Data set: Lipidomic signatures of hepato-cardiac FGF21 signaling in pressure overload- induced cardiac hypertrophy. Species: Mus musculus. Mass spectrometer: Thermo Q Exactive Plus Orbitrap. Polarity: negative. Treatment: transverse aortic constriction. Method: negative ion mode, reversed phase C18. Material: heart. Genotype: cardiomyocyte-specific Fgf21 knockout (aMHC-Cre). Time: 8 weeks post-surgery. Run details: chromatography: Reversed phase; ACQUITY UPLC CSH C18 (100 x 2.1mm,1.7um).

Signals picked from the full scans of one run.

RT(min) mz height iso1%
2.05 554.383 8.9e4 -
2.11 395.154 3.2e5 -
2.11 178.858 1.5e5 -
2.11 454.114 1.3e5 -
2.11 451.115 1.1e5 -
2.11 611.070 1.1e5 -
2.11 455.112 9.0e4 -
2.11 456.115 7.3e4 -
2.11 584.052 7.1e4 -
2.11 459.116 6.9e4 -
2.11 245.004 5.9e4 -
2.12 457.113 1.4e5 -
2.12 212.997 6.4e4 -
2.14 337.030 6.1e4 -
2.15 494.326 8.0e4 -
2.16 466.331 6.1e4 -
2.18 177.859 1.5e5 -
2.18 228.853 6.8e4 -
2.19 210.848 8.6e4 -
2.20 330.858 2.8e5 -
2.20 176.858 6.9e4 -
2.21 218.877 1.4e5 -
2.22 184.889 3.8e5 -
2.27 218.877 1.3e5 -
2.30 210.848 8.2e4 -
2.33 218.877 1.3e5 -
2.37 161.893 3.2e5 -
2.43 184.889 4.1e5 -
2.46 206.972 1.4e5 -
2.46 178.977 1.2e5 -
2.47 161.893 3.9e5 -
2.47 178.858 1.6e5 -
2.50 218.877 1.4e5 -
2.51 180.972 1.6e5 -
2.56 218.877 1.5e5 -
2.57 184.889 3.7e5 -
2.58 176.858 8.3e4 -
2.61 218.877 1.2e5 -
2.67 349.817 8.4e4 -
2.67 434.131 7.3e4 -
2.67 358.848 6.7e4 -
2.67 590.090 6.4e4 -
2.68 374.173 3.9e5 -
2.68 371.154 3.2e5 -
2.68 433.113 1.4e5 -
2.68 359.846 1.2e5 -
2.68 436.132 1.2e5 -
2.68 430.134 8.9e4 -
2.68 433.133 8.9e4 -
2.68 244.829 6.7e4 -
2.68 438.134 6.6e4 -
2.70 587.071 8.7e4 -
2.70 430.114 8.7e4 -
2.70 427.115 8.2e4 -
2.70 431.113 7.0e4 -
2.72 178.858 1.3e5 -
2.74 230.988 6.9e4 -
2.76 178.858 1.3e5 -
2.76 201.849 7.5e4 -
2.76 212.997 6.1e4 -
2.77 312.172 2.1e5 -
2.77 197.856 1.9e5 -
2.77 256.906 1.1e5 -
2.77 160.888 8.7e4 -
2.80 240.911 4.0e5 -
2.80 152.885 3.9e5 -
2.80 489.216 3.8e5 -
2.80 202.856 3.4e5 -
2.80 184.863 3.2e5 -
2.80 161.912 3.2e5 -
2.80 274.896 2.8e5 -
2.80 177.907 2.6e5 -
2.80 183.916 2.5e5 -
2.80 265.148 2.5e5 -
2.80 259.901 2.3e5 -
2.80 573.147 2.1e5 -
2.80 197.851 2.0e5 -
2.80 190.858 1.9e5 -
2.80 156.980 1.8e5 -
2.80 195.854 1.7e5 -
2.80 557.152 1.7e5 -
2.80 723.595 1.6e5 -
2.80 164.888 1.6e5 -
2.80 236.841 1.6e5 -
2.80 859.588 1.5e5 -
2.80 151.888 1.4e5 -
2.80 162.887 1.4e5 -
2.80 342.856 1.3e5 -
2.80 341.858 1.3e5 -
2.80 170.832 1.3e5 -
2.80 161.888 1.3e5 -
2.80 243.953 1.1e5 -
2.80 173.881 1.1e5 -
2.80 746.614 1.1e5 -
2.80 279.164 1.0e5 -
2.80 226.909 1.0e5 -
2.80 182.918 9.5e4 -
2.80 293.180 8.7e4 -
2.80 192.855 8.4e4 -
2.80 297.147 7.4e4 -
2.80 156.897 7.3e4 -
2.80 166.890 7.1e4 -
2.80 209.822 7.1e4 -
2.80 168.835 6.7e4 -
2.80 314.866 6.6e4 -
2.80 260.899 6.5e4 -
2.80 214.859 6.4e4 -
2.80 190.848 6.4e4 -
2.80 353.201 6.3e4 -
2.83 217.853 1.5e5 -
2.83 311.164 1.4e5 -
2.83 182.861 1.2e5 -
2.83 298.156 1.2e5 -
2.83 163.888 9.6e4 -
2.83 185.863 9.6e4 -
2.83 158.889 9.3e4 -
2.83 176.858 8.9e4 -
2.86 180.855 6.0e4 -
2.89 330.858 2.9e5 -
2.92 178.858 1.7e5 -
2.95 176.858 6.0e4 -
2.97 210.848 8.3e4 -
3.02 492.346 2.8e5 28
3.02 176.858 7.1e4 -
3.03 330.858 2.6e5 -
3.05 356.999 6.0e4 -
3.07 218.877 1.1e5 -
3.11 340.204 1.6e5 -
3.11 327.181 6.3e4 -
3.11 494.362 6.1e4 -
3.13 210.848 7.6e4 -
3.13 176.858 6.1e4 -
3.15 212.997 6.0e4 -
3.18 366.807 7.7e4 -
3.19 815.488 3.4e5 47
3.19 224.871 7.2e4 -
3.20 161.893 3.5e5 -
3.20 511.277 1.1e5 -
3.20 176.858 8.7e4 -
3.20 245.903 6.9e4 -
3.22 204.940 3.2e5 -
3.23 171.884 2.8e5 -
3.23 219.875 1.7e5 -
3.23 178.858 1.6e5 -
3.23 209.880 7.9e4 -
3.24 184.889 3.6e5 -
3.28 425.307 8.4e4 -
3.29 207.878 1.8e5 -
3.29 180.972 1.5e5 -
3.29 218.877 1.4e5 -
3.30 866.556 1.2e5 58
3.31 841.503 6.2e4 60
3.32 206.972 1.5e5 -
3.32 882.551 6.4e4 -
3.34 791.488 3.8e5 47
3.36 965.428 7.0e4 -
3.39 624.425 2.6e5 38
3.40 650.441 7.6e4 -
3.43 246.895 6.5e4 -
3.44 767.488 3.2e5 53
3.44 778.504 8.8e4 -
3.47 158.081 3.2e5 -
3.49 330.858 2.8e5 -
3.54 804.520 6.3e4 -
3.55 212.997 6.1e4 -
3.56 184.889 3.5e5 -
3.56 341.885 1.8e5 -
3.56 247.892 1.8e5 -
3.56 182.856 8.0e4 -
3.56 271.021 5.9e4 -
3.57 212.849 1.3e5 -
3.57 201.879 1.1e5 -
3.57 176.858 8.9e4 -
3.58 222.874 7.8e4 -
3.60 633.438 6.5e4 -
3.62 198.864 2.8e5 -
3.62 461.145 2.5e5 -
3.62 458.145 1.4e5 -
3.62 455.146 1.3e5 -
3.62 615.102 8.6e4 -
3.62 463.147 8.5e4 -
3.62 457.144 7.9e4 -
3.63 399.185 3.4e5 -
3.63 459.144 1.5e5 -
3.63 511.277 1.2e5 -
3.63 460.146 9.1e4 -
3.63 298.867 8.7e4 -
3.63 273.017 8.0e4 -
3.63 725.642 7.5e4 56
3.63 839.619 7.2e4 -
3.63 293.180 6.2e4 -
3.63 283.264 6.2e4 -
3.63 579.028 5.9e4 -
3.65 158.081 3.5e5 -
3.65 859.588 2.5e5 69
3.65 762.601 9.5e4 59
3.65 917.429 8.0e4 54
3.65 437.023 8.0e4 -
3.65 300.866 6.2e4 -
3.65 212.997 6.1e4 -
3.66 855.503 7.9e4 -
3.67 604.463 6.7e4 -
3.67 230.988 5.9e4 -
3.68 870.530 6.6e4 49
3.70 161.893 3.5e5 -
3.74 210.848 8.8e4 -
3.74 176.858 7.0e4 -
3.75 180.972 1.5e5 -
3.75 762.509 7.9e4 -
3.77 218.877 1.5e5 -
3.77 743.488 6.1e4 69
3.79 210.848 9.2e4 -
3.79 176.858 6.2e4 -
3.84 218.877 1.2e5 -
3.84 206.850 8.0e4 -
3.85 161.893 3.6e5 -
3.85 782.478 1.1e5 42
3.87 843.519 2.5e5 59
3.89 218.877 1.1e5 -
3.89 854.499 7.3e4 56
3.90 332.856 2.3e5 -
3.90 174.860 1.4e5 -
3.90 209.849 8.4e4 -
3.90 176.858 7.2e4 -
3.91 245.816 8.3e4 -
3.91 564.345 7.6e4 -
3.92 346.178 8.4e4 -
3.94 158.885 2.8e5 -
3.96 880.515 2.3e5 -
3.99 178.858 1.7e5 -
3.99 241.825 9.7e4 -
3.99 176.858 8.6e4 -
3.99 214.851 6.7e4 -
3.99 230.988 6.0e4 -
4.00 846.530 3.7e5 54
4.02 204.940 4.1e5 -
4.03 896.546 2.9e5 53
4.04 304.866 1.4e5 -
4.06 179.856 6.1e4 -
4.07 830.499 9.4e4 -
4.07 778.504 6.8e4 -
4.08 843.519 9.1e4 49
4.09 247.824 1.3e5 -
4.09 204.878 1.3e5 -
4.10 161.893 3.9e5 -
4.10 180.858 2.4e5 -
4.10 205.877 1.3e5 -
4.10 831.503 8.2e4 -
4.10 894.588 6.9e4 59
4.12 881.520 3.8e5 64
4.12 335.857 2.7e5 -
4.12 338.858 2.5e5 -
4.12 179.859 1.0e5 -
4.12 796.515 6.5e4 -
4.12 303.866 6.1e4 -
4.13 855.504 9.9e4 -
4.13 306.868 7.3e4 -
4.15 869.535 2.3e5 51
4.16 793.504 1.0e5 51
4.16 210.848 9.6e4 -
4.17 161.893 3.7e5 -
4.17 817.504 1.4e5 42
4.17 856.514 1.1e5 -
4.17 206.878 7.6e4 -
4.18 376.836 1.0e5 -
4.20 249.826 5.9e4 -
4.21 158.081 3.5e5 -
4.21 758.478 8.9e4 42
4.22 795.519 1.8e5 65
4.22 821.591 9.8e4 -
4.24 808.493 3.3e5 58
4.24 244.829 6.4e4 -
4.25 717.472 1.3e5 37
4.27 203.877 7.1e4 -
4.27 243.815 6.8e4 -
4.28 302.865 9.2e4 -
4.29 333.857 3.9e5 -
4.29 330.858 3.9e5 -
4.29 822.530 2.0e5 -
4.29 218.877 1.6e5 -
4.29 178.858 1.6e5 -
4.29 301.866 8.6e4 -
4.29 176.858 7.6e4 -
4.33 761.546 1.6e5 40
4.33 806.536 1.2e5 44
4.33 804.519 8.5e4 74
4.33 832.515 7.5e4 44
4.33 242.816 6.6e4 -
4.34 161.893 4.0e5 -
4.35 652.457 2.6e5 40
4.36 176.858 6.2e4 -
4.40 245.004 6.1e4 -
4.42 933.423 9.2e4 57
4.43 860.546 8.8e4 -
4.43 884.419 6.5e4 -
4.45 743.488 1.6e5 40
4.45 762.509 1.1e5 33
4.47 215.845 7.3e4 -
4.49 898.562 1.3e5 61
4.52 241.830 6.3e4 -
4.53 874.562 1.6e5 57
4.53 834.531 8.3e4 68
4.54 795.519 2.3e5 68
4.55 409.312 1.0e5 -
4.57 745.504 9.3e4 -
4.59 218.877 1.3e5 -
4.64 821.535 1.6e5 -
4.64 856.551 1.5e5 46
4.64 487.021 6.8e4 -
4.65 178.858 1.3e5 -
4.65 212.997 6.9e4 -
4.65 722.499 6.6e4 -
4.66 907.535 2.3e5 61
4.66 841.536 6.0e4 -
4.67 228.905 7.9e4 -
4.67 685.531 6.1e4 -
4.70 772.495 1.2e5 48
4.70 804.498 8.0e4 65
4.71 815.562 6.5e4 -
4.72 749.546 1.5e5 -
4.72 778.504 8.0e4 -
4.73 810.509 2.5e5 46
4.73 183.855 6.3e4 -
4.75 860.546 2.0e5 50
4.76 806.498 1.9e5 49
4.76 962.523 7.9e4 -
4.79 212.910 1.1e5 -
4.79 997.476 8.8e4 52
4.79 788.525 8.3e4 -
4.79 731.488 6.4e4 -
4.80 908.582 1.8e5 62
4.80 786.509 1.3e5 50
4.80 202.993 7.2e4 -
4.82 243.953 8.0e4 -
4.84 178.858 1.2e5 -
4.84 176.858 7.2e4 -
4.85 832.515 3.3e5 -
4.85 748.514 1.1e5 39
4.85 781.572 7.3e4 -
4.85 960.443 6.6e4 -
4.88 860.591 2.7e5 36
4.88 221.129 1.2e5 -
4.88 796.514 6.2e4 -
4.89 736.493 2.9e5 55
4.89 742.632 7.4e4 -
4.89 515.015 6.6e4 -
4.89 629.024 6.4e4 -
4.91 431.016 6.6e4 -
4.91 224.995 6.5e4 -
4.92 200.939 2.5e5 -
4.92 238.932 8.5e4 -
4.92 340.860 7.0e4 -
4.92 583.040 6.1e4 -
4.93 206.942 3.2e5 -
4.93 186.887 2.9e5 -
4.93 762.510 2.2e5 55
4.93 1022.492 2.1e5 -
4.93 725.642 1.9e5 56
4.93 323.014 1.1e5 -
4.93 154.973 9.0e4 -
4.93 465.018 8.9e4 -
4.93 369.000 7.5e4 -
4.93 401.006 6.5e4 -
4.93 449.024 6.4e4 -
4.93 269.002 6.3e4 -
4.93 363.009 6.3e4 -
4.93 812.546 6.1e4 -
4.93 747.618 6.1e4 -
4.93 893.557 6.0e4 -
4.95 891.551 3.3e5 -
4.95 988.538 3.3e5 69
4.95 864.532 2.7e5 44
4.95 942.549 1.7e5 61
4.95 405.017 1.0e5 -
4.95 815.523 9.5e4 -
4.95 383.015 8.7e4 -
4.95 235.108 8.5e4 -
4.95 701.584 8.5e4 -
4.95 212.997 8.4e4 -
4.95 152.996 7.9e4 -
4.95 356.999 7.5e4 -
4.95 293.176 7.1e4 -
4.95 423.008 7.0e4 -
4.95 565.049 6.6e4 -
4.95 479.034 6.6e4 -
4.95 577.032 6.6e4 -
4.95 429.037 6.5e4 -
4.95 593.043 6.3e4 -
4.95 539.035 6.3e4 -
4.95 427.041 5.9e4 -
4.96 1023.491 3.7e5 60
4.96 230.931 1.0e5 -
4.96 273.017 9.0e4 -
4.96 547.021 8.6e4 -
4.96 236.995 8.4e4 -
4.96 474.286 7.5e4 -
4.96 587.054 7.3e4 -
4.96 559.041 7.0e4 -
4.96 615.046 6.8e4 -
4.96 232.929 6.6e4 -
